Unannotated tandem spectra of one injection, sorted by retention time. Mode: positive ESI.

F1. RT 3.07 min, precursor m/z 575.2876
Masse 215.1402 Int. 4
Masse 271.2054 Int. 4
Masse 279.1136 Int. 7
Masse 321.0304 Int. 9
Masse 335.1762 Int. 15
Masse 348.8973 Int. 4
Masse 377.0862 Int. 9
Masse 377.1033 Int. 6
Masse 433.1515 Int. 100
Masse 531.2615 Int. 3

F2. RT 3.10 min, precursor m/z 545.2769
Masse 144.9481 Int. 2
Masse 165.0314 Int. 7
Masse 183.0405 Int. 13
Masse 229.0023 Int. 26
Masse 365.2369 Int. 3
Masse 379.1109 Int. 9
Masse 425.2553 Int. 5
Masse 435.1692 Int. 100
Masse 443.2452 Int. 2
Masse 545.2768 Int. 35

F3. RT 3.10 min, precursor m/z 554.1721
Masse 184.0720 Int. 13
Masse 223.0631 Int. 27
Masse 266.9998 Int. 17
Masse 281.0515 Int. 21
Masse 299.0583 Int. 8
Masse 355.0694 Int. 65
Masse 371.1017 Int. 100
Masse 419.1761 Int. 7
Masse 420.1828 Int. 13
Masse 519.1318 Int. 6

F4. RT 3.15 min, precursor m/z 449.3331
Masse 59.0629 Int. 60
Masse 367.2823 Int. 56
Masse 368.3351 Int. 8
Masse 388.2435 Int. 15
Masse 389.2532 Int. 89
Masse 407.2573 Int. 26
Masse 407.2755 Int. 16
Masse 431.2365 Int. 9
Masse 431.3490 Int. 9
Masse 449.3369 Int. 100

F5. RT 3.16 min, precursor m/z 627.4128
Masse 59.0638 Int. 3
Masse 219.1737 Int. 100
Masse 343.1879 Int. 3
Masse 479.3214 Int. 2
Masse 483.3684 Int. 2
Masse 498.2639 Int. 3
Masse 567.4320 Int. 5
Masse 610.3613 Int. 5
Masse 610.3788 Int. 5
Masse 627.4083 Int. 64

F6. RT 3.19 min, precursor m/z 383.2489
Masse 323.2257 Int. 100
Masse 341.2364 Int. 39
Masse 359.2477 Int. 3
Masse 383.2523 Int. 38

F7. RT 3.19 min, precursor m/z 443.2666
Masse 309.2103 Int. 48
Masse 323.2260 Int. 100
Masse 327.2195 Int. 17
Masse 341.2370 Int. 40
Masse 359.2481 Int. 4
Masse 383.2474 Int. 27
Masse 401.2538 Int. 8
Masse 443.2673 Int. 55

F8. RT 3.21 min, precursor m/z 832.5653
Masse 184.0743 Int. 10
Masse 185.0759 Int. 1
Masse 660.4402 Int. 1
Masse 773.4109 Int. 1
Masse 778.5140 Int. 1
Masse 796.5482 Int. 1
Masse 796.5679 Int. 2
Masse 814.5150 Int. 2
Masse 814.5579 Int. 18
Masse 832.5649 Int. 100

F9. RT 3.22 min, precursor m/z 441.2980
Masse 119.0876 Int. 8
Masse 137.0952 Int. 39
Masse 149.1345 Int. 10
Masse 177.1288 Int. 19
Masse 191.1441 Int. 9
Masse 219.1372 Int. 11
Masse 323.2249 Int. 54
Masse 341.2375 Int. 36
Masse 381.2725 Int. 13
Masse 441.2966 Int. 100

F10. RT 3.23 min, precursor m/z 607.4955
Masse 323.2267 Int. 85
Masse 341.2354 Int. 35
Masse 391.1835 Int. 6
Masse 435.2650 Int. 12
Masse 478.3223 Int. 3
Masse 478.3436 Int. 3
Masse 487.2196 Int. 4
Masse 551.3870 Int. 8
Masse 589.4431 Int. 7
Masse 607.4952 Int. 100

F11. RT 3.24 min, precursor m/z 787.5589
Masse 309.2092 Int. 15
Masse 327.2192 Int. 7
Masse 383.2449 Int. 7
Masse 401.2557 Int. 6
Masse 443.2673 Int. 83
Masse 635.4875 Int. 7
Masse 653.5020 Int. 8
Masse 667.5159 Int. 19
Masse 727.5389 Int. 46
Masse 787.5594 Int. 100

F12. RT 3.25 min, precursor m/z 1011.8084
Masse 309.2102 Int. 5
Masse 383.2482 Int. 2
Masse 401.2568 Int. 2
Masse 635.4908 Int. 3
Masse 653.5007 Int. 3
Masse 667.5176 Int. 100
Masse 685.5310 Int. 5
Masse 727.5383 Int. 14
Masse 951.7878 Int. 3
Masse 1011.8103 Int. 99

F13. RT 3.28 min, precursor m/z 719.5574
Masse 184.0687 Int. 2
Masse 334.3281 Int. 1
Masse 413.2596 Int. 2
Masse 467.2995 Int. 1
Masse 478.3135 Int. 1
Masse 659.2865 Int. 2
Masse 659.4224 Int. 1
Masse 659.4552 Int. 1
Masse 660.4013 Int. 4
Masse 719.5635 Int. 100

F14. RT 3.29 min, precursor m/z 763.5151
Masse 309.2099 Int. 19
Masse 383.2424 Int. 6
Masse 401.2520 Int. 7
Masse 419.2311 Int. 7
Masse 635.4930 Int. 21
Masse 653.5079 Int. 20
Masse 667.5128 Int. 26
Masse 727.5316 Int. 25
Masse 745.4245 Int. 4
Masse 763.5107 Int. 100

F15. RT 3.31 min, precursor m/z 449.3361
Masse 59.0627 Int. 66
Masse 59.0728 Int. 11
Masse 367.2868 Int. 50
Masse 389.2561 Int. 25
Masse 393.0664 Int. 11
Masse 407.2730 Int. 11
Masse 431.3342 Int. 11
Masse 432.3254 Int. 8
Masse 432.3409 Int. 11
Masse 449.3343 Int. 100

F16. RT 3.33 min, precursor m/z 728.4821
Masse 184.0732 Int. 12
Masse 309.2093 Int. 3
Masse 341.2360 Int. 4
Masse 384.2565 Int. 3
Masse 443.2654 Int. 5
Masse 444.2721 Int. 7
Masse 608.4967 Int. 8
Masse 667.5181 Int. 4
Masse 668.5205 Int. 40
Masse 728.4857 Int. 100

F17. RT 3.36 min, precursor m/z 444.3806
Masse 59.0628 Int. 41
Masse 309.2041 Int. 7
Masse 310.2083 Int. 11
Masse 324.2256 Int. 23
Masse 342.2448 Int. 11
Masse 384.2487 Int. 11
Masse 384.2768 Int. 5
Masse 427.3000 Int. 6
Masse 427.3817 Int. 12
Masse 444.3773 Int. 100

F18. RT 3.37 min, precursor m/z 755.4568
Masse 119.0225 Int. 3
Masse 163.1098 Int. 3
Masse 203.1393 Int. 3
Masse 219.1744 Int. 61
Masse 695.5361 Int. 3
Masse 720.4122 Int. 2
Masse 738.5260 Int. 4
Masse 753.0721 Int. 4
Masse 755.4591 Int. 100

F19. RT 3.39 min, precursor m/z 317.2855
Masse 136.9234 Int. 5
Masse 136.9347 Int. 9
Masse 172.9510 Int. 6
Masse 196.9182 Int. 20
Masse 196.9542 Int. 13
Masse 214.9519 Int. 11
Masse 256.9646 Int. 100
Masse 274.9786 Int. 19
Masse 300.1595 Int. 6
Masse 317.2846 Int. 59

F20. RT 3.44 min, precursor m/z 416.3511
Masse 119.0847 Int. 13
Masse 184.0719 Int. 16
Masse 211.2065 Int. 18
Masse 299.1619 Int. 5
Masse 316.3058 Int. 11
Masse 381.3708 Int. 12
Masse 398.3409 Int. 45
Masse 399.2471 Int. 33
Masse 399.3337 Int. 23
Masse 416.3543 Int. 100

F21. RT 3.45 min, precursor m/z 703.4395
Masse 363.2563 Int. 2
Masse 467.2685 Int. 6
Masse 485.2656 Int. 3
Masse 555.1915 Int. 2
Masse 643.3144 Int. 30
Masse 661.3224 Int. 73
Masse 662.2954 Int. 12
Masse 679.3414 Int. 4
Masse 680.2976 Int. 2
Masse 703.4428 Int. 100

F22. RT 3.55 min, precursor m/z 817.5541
Masse 88.1130 Int. 4
Masse 184.0726 Int. 45
Masse 185.0759 Int. 6
Masse 219.1730 Int. 6
Masse 781.5530 Int. 23
Masse 799.5645 Int. 100
Masse 814.9703 Int. 3

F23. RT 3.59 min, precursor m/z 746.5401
Masse 177.0896 Int. 4
Masse 184.0727 Int. 27
Masse 413.2643 Int. 6
Masse 599.2406 Int. 2
Masse 655.3073 Int. 7
Masse 673.3132 Int. 3
Masse 728.5206 Int. 100
Masse 746.5344 Int. 94

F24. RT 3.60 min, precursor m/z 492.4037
Masse 102.1284 Int. 100
Masse 135.1159 Int. 2
Masse 251.0444 Int. 9
Masse 307.1111 Int. 17
Masse 363.1709 Int. 58
Masse 419.2352 Int. 23
Masse 457.1871 Int. 4
Masse 475.2932 Int. 47
Masse 492.4072 Int. 60

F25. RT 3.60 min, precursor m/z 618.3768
Masse 88.1134 Int. 29
Masse 149.0216 Int. 13
Masse 179.1363 Int. 5
Masse 228.1963 Int. 7
Masse 284.2694 Int. 7
Masse 516.2709 Int. 9
Masse 531.2791 Int. 4
Masse 559.1701 Int. 15
Masse 577.2136 Int. 9
Masse 618.3751 Int. 100

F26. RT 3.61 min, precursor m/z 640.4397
Masse 165.0876 Int. 2
Masse 250.1761 Int. 6
Masse 250.1927 Int. 4
Masse 367.3380 Int. 7
Masse 383.3391 Int. 3
Masse 429.3729 Int. 4
Masse 447.3820 Int. 72
Masse 447.4124 Int. 9
Masse 608.4320 Int. 1
Masse 640.4458 Int. 100

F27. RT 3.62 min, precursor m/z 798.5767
Masse 149.0232 Int. 11
Masse 167.0341 Int. 4
Masse 184.0736 Int. 17
Masse 261.1491 Int. 3
Masse 279.1606 Int. 5
Masse 391.2843 Int. 64
Masse 408.3137 Int. 3
Masse 762.5431 Int. 4
Masse 780.5520 Int. 100

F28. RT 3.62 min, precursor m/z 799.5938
Masse 149.0232 Int. 10
Masse 167.0344 Int. 4
Masse 184.0727 Int. 15
Masse 185.0755 Int. 4
Masse 261.1498 Int. 2
Masse 279.1605 Int. 5
Masse 280.1579 Int. 2
Masse 391.2850 Int. 38
Masse 392.2876 Int. 39
Masse 781.5552 Int. 100

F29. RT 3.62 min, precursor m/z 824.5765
Masse 184.0752 Int. 11
Masse 515.3297 Int. 2
Masse 588.3206 Int. 2
Masse 698.4860 Int. 2
Masse 764.4224 Int. 6
Masse 788.5599 Int. 29
Masse 789.5707 Int. 2
Masse 806.5627 Int. 49
Masse 806.6296 Int. 2
Masse 824.5732 Int. 100

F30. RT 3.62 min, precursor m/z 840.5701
Masse 184.0729 Int. 19
Masse 672.4227 Int. 5
Masse 804.5468 Int. 39
Masse 822.5616 Int. 65
Masse 837.8782 Int. 2
Masse 840.5690 Int. 100

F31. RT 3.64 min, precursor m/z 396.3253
Masse 71.0863 Int. 3
Masse 101.0599 Int. 5
Masse 149.0226 Int. 38
Masse 249.0770 Int. 8
Masse 261.1516 Int. 7
Masse 289.2548 Int. 3
Masse 379.2104 Int. 18
Masse 379.2558 Int. 3
Masse 379.3194 Int. 8
Masse 396.3269 Int. 100

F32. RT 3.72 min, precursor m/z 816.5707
Masse 133.0654 Int. 1
Masse 184.0726 Int. 14
Masse 665.2626 Int. 5
Masse 716.4808 Int. 1
Masse 780.5428 Int. 3
Masse 781.3350 Int. 2
Masse 798.5581 Int. 27
Masse 799.3236 Int. 1
Masse 813.9841 Int. 1
Masse 816.5731 Int. 100

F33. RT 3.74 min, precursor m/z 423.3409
Masse 87.0920 Int. 1
Masse 149.0228 Int. 6
Masse 232.9980 Int. 2
Masse 302.9785 Int. 1
Masse 363.0349 Int. 3
Masse 365.3258 Int. 11
Masse 405.2591 Int. 5
Masse 405.3443 Int. 1
Masse 405.3747 Int. 1
Masse 423.3408 Int. 100

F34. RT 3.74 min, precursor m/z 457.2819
Masse 173.0414 Int. 8
Masse 289.0941 Int. 8
Masse 323.2281 Int. 73
Masse 337.2380 Int. 21
Masse 341.2362 Int. 33
Masse 345.1662 Int. 14
Masse 397.2953 Int. 57
Masse 401.2237 Int. 28
Masse 415.3098 Int. 13
Masse 457.2852 Int. 100

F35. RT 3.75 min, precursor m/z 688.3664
Masse 149.0244 Int. 26
Masse 279.1558 Int. 22
Masse 391.2815 Int. 43
Masse 431.2291 Int. 31
Masse 549.2657 Int. 19
Masse 551.2787 Int. 25
Masse 551.3002 Int. 13
Masse 671.3239 Int. 18
Masse 671.3510 Int. 42
Masse 688.3686 Int. 100

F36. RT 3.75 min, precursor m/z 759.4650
Masse 217.1593 Int. 5
Masse 219.1739 Int. 44
Masse 306.1159 Int. 6
Masse 346.1676 Int. 5
Masse 401.1913 Int. 15
Masse 468.2191 Int. 13
Masse 524.2777 Int. 38
Masse 630.3180 Int. 19
Masse 686.3860 Int. 8
Masse 759.4737 Int. 100

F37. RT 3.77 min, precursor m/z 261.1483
Masse 54.9903 Int. 11
Masse 98.9757 Int. 100
Masse 99.9779 Int. 37
Masse 116.9867 Int. 23
Masse 140.0038 Int. 40
Masse 141.0062 Int. 11
Masse 158.9440 Int. 12
Masse 158.9993 Int. 42
Masse 159.0284 Int. 17
Masse 160.0036 Int. 34

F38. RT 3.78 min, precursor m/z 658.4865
Masse 133.0667 Int. 4
Masse 177.0902 Int. 24
Masse 369.3558 Int. 2
Masse 383.3330 Int. 3
Masse 383.3560 Int. 1
Masse 459.2564 Int. 6
Masse 507.4067 Int. 1
Masse 658.4880 Int. 100

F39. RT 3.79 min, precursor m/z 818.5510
Masse 184.0726 Int. 38
Masse 401.3419 Int. 65
Masse 577.2775 Int. 19
Masse 633.3409 Int. 20
Masse 661.4028 Int. 21
Masse 689.4038 Int. 16
Masse 762.4813 Int. 42
Masse 782.5719 Int. 29
Masse 800.5762 Int. 100
Masse 801.6758 Int. 10

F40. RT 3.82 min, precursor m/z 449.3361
Masse 59.0628 Int. 76
Masse 114.0875 Int. 2
Masse 229.1079 Int. 2
Masse 389.3261 Int. 4
Masse 408.3590 Int. 6
Masse 449.3373 Int. 100

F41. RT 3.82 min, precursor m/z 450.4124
Masse 59.0624 Int. 46
Masse 89.0610 Int. 12
Masse 133.0882 Int. 7
Masse 151.0974 Int. 22
Masse 347.3173 Int. 100
Masse 409.3036 Int. 7
Masse 433.1610 Int. 9
Masse 433.3858 Int. 34
Masse 433.4096 Int. 5
Masse 450.4144 Int. 48

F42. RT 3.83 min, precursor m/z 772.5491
Masse 184.0741 Int. 22
Masse 413.2640 Int. 2
Masse 754.5398 Int. 100
Masse 772.5506 Int. 60

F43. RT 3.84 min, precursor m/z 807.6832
Masse 184.0730 Int. 8
Masse 407.3129 Int. 6
Masse 407.3560 Int. 11
Masse 417.2958 Int. 8
Masse 417.3607 Int. 5
Masse 425.3686 Int. 8
Masse 789.5232 Int. 12
Masse 789.5591 Int. 23
Masse 790.4832 Int. 5
Masse 807.6824 Int. 100

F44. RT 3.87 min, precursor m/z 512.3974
Masse 88.1130 Int. 8
Masse 133.0645 Int. 6
Masse 177.0904 Int. 45
Masse 327.1875 Int. 28
Masse 379.3571 Int. 8
Masse 421.3646 Int. 15
Masse 467.3611 Int. 5
Masse 477.3540 Int. 7
Masse 495.3664 Int. 15
Masse 512.4011 Int. 100

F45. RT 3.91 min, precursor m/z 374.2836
Masse 88.1079 Int. 62
Masse 205.0833 Int. 9
Masse 212.9376 Int. 39
Masse 357.2030 Int. 12
Masse 357.2872 Int. 100

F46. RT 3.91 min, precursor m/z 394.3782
Masse 59.0626 Int. 100
Masse 89.0595 Int. 8
Masse 149.0225 Int. 21
Masse 150.0274 Int. 21
Masse 151.0269 Int. 30
Masse 152.0287 Int. 13
Masse 195.1219 Int. 31
Masse 281.1667 Int. 11
Masse 377.3268 Int. 45
Masse 394.3770 Int. 71

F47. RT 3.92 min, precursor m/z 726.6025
Masse 149.0243 Int. 27
Masse 167.0315 Int. 9
Masse 261.1465 Int. 8
Masse 279.1620 Int. 9
Masse 336.2300 Int. 5
Masse 391.2844 Int. 100
Masse 397.2977 Int. 5
Masse 708.4151 Int. 3
Masse 709.4297 Int. 3
Masse 726.6035 Int. 6

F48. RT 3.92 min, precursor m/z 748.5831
Masse 184.0674 Int. 2
Masse 301.1439 Int. 3
Masse 341.0890 Int. 5
Masse 358.2427 Int. 2
Masse 358.3079 Int. 15
Masse 413.2644 Int. 100
Masse 731.2573 Int. 2
Masse 748.5912 Int. 24

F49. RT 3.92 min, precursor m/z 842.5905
Masse 184.0734 Int. 17
Masse 783.4562 Int. 2
Masse 806.5659 Int. 35
Masse 824.5757 Int. 67
Masse 842.5871 Int. 100

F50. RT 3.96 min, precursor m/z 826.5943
Masse 184.0733 Int. 20
Masse 391.2826 Int. 2
Masse 436.3408 Int. 5
Masse 658.4446 Int. 8
Masse 790.5735 Int. 33
Masse 808.5801 Int. 70
Masse 826.5880 Int. 100

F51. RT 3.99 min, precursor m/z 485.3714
Masse 59.0630 Int. 18
Masse 172.9744 Int. 5
Masse 214.9956 Int. 5
Masse 355.2062 Int. 13
Masse 356.1999 Int. 8
Masse 364.9720 Int. 4
Masse 412.2681 Int. 31
Masse 425.3492 Int. 13
Masse 425.3877 Int. 5
Masse 485.3702 Int. 100

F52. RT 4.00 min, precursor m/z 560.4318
Masse 161.1355 Int. 4
Masse 170.1331 Int. 5
Masse 243.2036 Int. 4
Masse 287.2706 Int. 3
Masse 367.3343 Int. 7
Masse 369.3512 Int. 100
Masse 383.3419 Int. 6
Masse 385.3407 Int. 7
Masse 501.3260 Int. 6
Masse 560.4364 Int. 24

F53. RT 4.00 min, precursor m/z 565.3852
Masse 197.0403 Int. 3
Masse 197.0552 Int. 4
Masse 369.3544 Int. 4
Masse 565.3815 Int. 100

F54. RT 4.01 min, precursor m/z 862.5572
Masse 184.0743 Int. 15
Masse 185.0783 Int. 4
Masse 414.2695 Int. 4
Masse 655.3143 Int. 2
Masse 679.4875 Int. 11
Masse 780.5494 Int. 2
Masse 803.4797 Int. 12
Masse 826.5850 Int. 2
Masse 844.5707 Int. 19
Masse 862.5605 Int. 100

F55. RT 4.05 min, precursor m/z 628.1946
Masse 223.0622 Int. 24
Masse 267.0002 Int. 12
Masse 281.0513 Int. 16
Masse 341.0178 Int. 12
Masse 355.0688 Int. 78
Masse 371.1004 Int. 100
Masse 429.0876 Int. 16
Masse 445.1188 Int. 37
Masse 611.1656 Int. 11
Masse 628.1938 Int. 63

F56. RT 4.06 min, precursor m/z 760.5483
Masse 184.0730 Int. 27
Masse 742.5363 Int. 100
Masse 760.5486 Int. 75

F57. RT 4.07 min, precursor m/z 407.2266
Masse 136.9734 Int. 59
Masse 151.0804 Int. 26
Masse 164.9689 Int. 9
Masse 172.9857 Int. 9
Masse 182.9774 Int. 37
Masse 184.0719 Int. 66
Masse 240.8997 Int. 11
Masse 287.0005 Int. 24
Masse 317.1827 Int. 100
Masse 347.0528 Int. 27

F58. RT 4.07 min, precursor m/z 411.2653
Masse 57.0708 Int. 3
Masse 149.0237 Int. 7
Masse 150.0264 Int. 6
Masse 151.0263 Int. 2
Masse 175.0154 Int. 43
Masse 231.0772 Int. 36
Masse 355.2008 Int. 60
Masse 393.3124 Int. 3
Masse 394.2935 Int. 11
Masse 411.2670 Int. 100

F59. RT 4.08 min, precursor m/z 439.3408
Masse 133.0888 Int. 28
Masse 184.0748 Int. 44
Masse 214.9593 Int. 99
Masse 232.9572 Int. 37
Masse 240.1502 Int. 100
Masse 256.9684 Int. 26
Masse 258.9495 Int. 26
Masse 318.9640 Int. 29
Masse 351.3279 Int. 40
Masse 439.3426 Int. 51

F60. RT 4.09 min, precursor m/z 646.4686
Masse 327.2900 Int. 8
Masse 369.3481 Int. 100
Masse 391.2811 Int. 18
Masse 467.3804 Int. 12
Masse 593.4225 Int. 6
Masse 611.4377 Int. 6
Masse 629.3728 Int. 9
Masse 629.3936 Int. 5
Masse 629.4365 Int. 6
Masse 646.4691 Int. 36

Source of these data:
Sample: run type: pooled QC; method: reversed phase LC-QTOF
Study: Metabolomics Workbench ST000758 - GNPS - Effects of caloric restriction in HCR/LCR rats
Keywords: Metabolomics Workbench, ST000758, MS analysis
